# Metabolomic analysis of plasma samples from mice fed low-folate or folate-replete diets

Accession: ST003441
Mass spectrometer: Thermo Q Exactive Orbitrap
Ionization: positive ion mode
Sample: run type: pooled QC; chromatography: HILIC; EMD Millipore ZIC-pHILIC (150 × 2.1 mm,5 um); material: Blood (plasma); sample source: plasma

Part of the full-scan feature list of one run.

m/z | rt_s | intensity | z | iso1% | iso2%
742.755 | 1078 | 1.4e5 | - | - | -
784.734 | 1078 | 1.4e5 | - | - | -
804.757 | 1078 | 1.4e5 | - | - | -
813.772 | 1078 | 1.3e5 | - | - | -
583.810 | 1078 | 1.3e5 | - | - | -
875.772 | 1078 | 1.2e5 | - | - | -
208.002 | 1078 | 8.8e4 | - | - | -
150.121 | 1078 | 8.4e4 | - | - | -
317.997 | 1078 | 8.0e4 | - | - | -
800.809 | 1078 | 7.7e4 | - | - | -
158.118 | 1078 | 6.8e4 | - | - | -
919.738 | 1078 | 6.3e4 | - | - | -
140.118 | 1078 | 5.9e4 | - | - | -
654.828 | 1080 | 2.4e5 | - | - | -
687.800 | 1080 | 1.3e5 | - | - | -
696.819 | 1080 | 1.2e5 | - | - | -
950.736 | 1080 | 1.1e5 | - | - | -
393.290 | 1080 | 5.4e4 | - | - | -
252.928 | 1081 | 2.4e5 | - | - | -
625.786 | 1081 | 2.2e5 | - | - | -
296.918 | 1081 | 1.8e5 | - | - | -
707.810 | 1081 | 1.7e5 | - | - | -
464.882 | 1081 | 1.6e5 | - | - | -
817.719 | 1081 | 1.3e5 | - | - | -
180.964 | 1081 | 1.1e5 | - | - | -
771.782 | 1081 | 1.0e5 | - | - | -
548.865 | 1081 | 8.7e4 | - | - | -
793.764 | 1081 | 8.5e4 | - | - | -
943.686 | 1081 | 7.2e4 | - | - | -
362.023 | 1081 | 6.9e4 | - | - | -
908.745 | 1081 | 5.9e4 | - | - | -
179.066 | 1082 | 3.0e5 | - | - | -
171.099 | 1082 | 3.0e5 | - | - | -
314.902 | 1082 | 2.8e5 | - | - | -
256.059 | 1082 | 2.8e5 | - | - | -
676.809 | 1082 | 2.8e5 | - | - | -
605.792 | 1082 | 2.6e5 | - | - | -
541.820 | 1082 | 2.6e5 | - | - | -
698.791 | 1082 | 2.2e5 | - | - | -
354.895 | 1082 | 1.5e5 | - | - | -
208.191 | 1082 | 1.4e5 | - | - | -
917.766 | 1082 | 1.4e5 | - | - | -
550.838 | 1082 | 1.3e5 | - | - | -
665.819 | 1082 | 1.3e5 | - | - | -
866.758 | 1082 | 1.3e5 | - | - | -
802.782 | 1082 | 1.2e5 | - | - | -
135.096 | 1082 | 1.2e5 | - | - | -
968.772 | 1082 | 1.1e5 | - | - | -
488.837 | 1082 | 1.1e5 | - | - | -
413.860 | 1082 | 1.0e5 | - | - | -
135.106 | 1082 | 9.6e4 | - | - | -
795.735 | 1082 | 9.4e4 | - | - | -
393.863 | 1082 | 9.2e4 | - | - | -
716.828 | 1082 | 9.0e4 | - | - | -
837.722 | 1082 | 8.5e4 | - | - | -
601.847 | 1082 | 7.0e4 | - | - | -
553.814 | 1082 | 7.0e4 | - | - | -
976.665 | 1082 | 6.9e4 | - | - | -
890.701 | 1082 | 6.3e4 | - | - | -
296.051 | 1083 | 2.9e5 | - | - | -
636.792 | 1083 | 2.6e5 | - | - | -
486.864 | 1083 | 2.0e5 | - | - | -
678.768 | 1083 | 1.9e5 | - | - | -
711.755 | 1083 | 1.9e5 | - | - | -
698.765 | 1083 | 1.7e5 | - | - | -
826.738 | 1083 | 1.4e5 | - | - | -
603.820 | 1083 | 1.4e5 | - | - | -
213.109 | 1083 | 1.3e5 | - | - | -
656.801 | 1083 | 1.2e5 | - | - | -
780.801 | 1083 | 1.2e5 | - | - | -
667.792 | 1083 | 1.1e5 | - | - | -
162.929 | 1083 | 6.2e4 | - | - | -
877.745 | 1083 | 5.6e4 | - | - | -
301.141 | 1083 | 5.5e4 | - | - | -
720.774 | 1084 | 1.6e5 | - | - | -
928.757 | 1084 | 1.3e5 | - | - | -
645.810 | 1084 | 1.2e5 | - | - | -
413.266 | 1084 | 1.2e5 | - | - | -
709.782 | 1084 | 1.2e5 | - | - | -
954.682 | 1084 | 1.2e5 | - | - | -
253.059 | 1084 | 1.2e5 | - | - | -
203.223 | 1084 | 1.1e5 | - | - | -
932.701 | 1084 | 1.1e5 | - | - | -
815.747 | 1084 | 1.0e5 | - | - | -
833.783 | 1084 | 9.3e4 | - | - | -
740.782 | 1084 | 9.1e4 | - | - | -
824.764 | 1084 | 8.3e4 | - | - | -
234.089 | 1084 | 7.6e4 | - | - | -
276.914 | 1084 | 7.2e4 | - | - | -
275.103 | 1084 | 6.1e4 | - | - | -
358.892 | 1085 | 2.2e5 | - | - | -
499.828 | 1085 | 2.2e5 | - | - | -
906.775 | 1085 | 1.8e5 | - | - | -
760.790 | 1085 | 1.7e5 | - | - | -
594.801 | 1085 | 1.6e5 | - | - | -
822.792 | 1085 | 1.5e5 | - | - | -
870.701 | 1085 | 1.2e5 | - | - | -
727.819 | 1085 | 8.4e4 | - | - | -
128.947 | 1085 | 8.0e4 | - | - | -
864.783 | 1085 | 7.3e4 | - | - | -
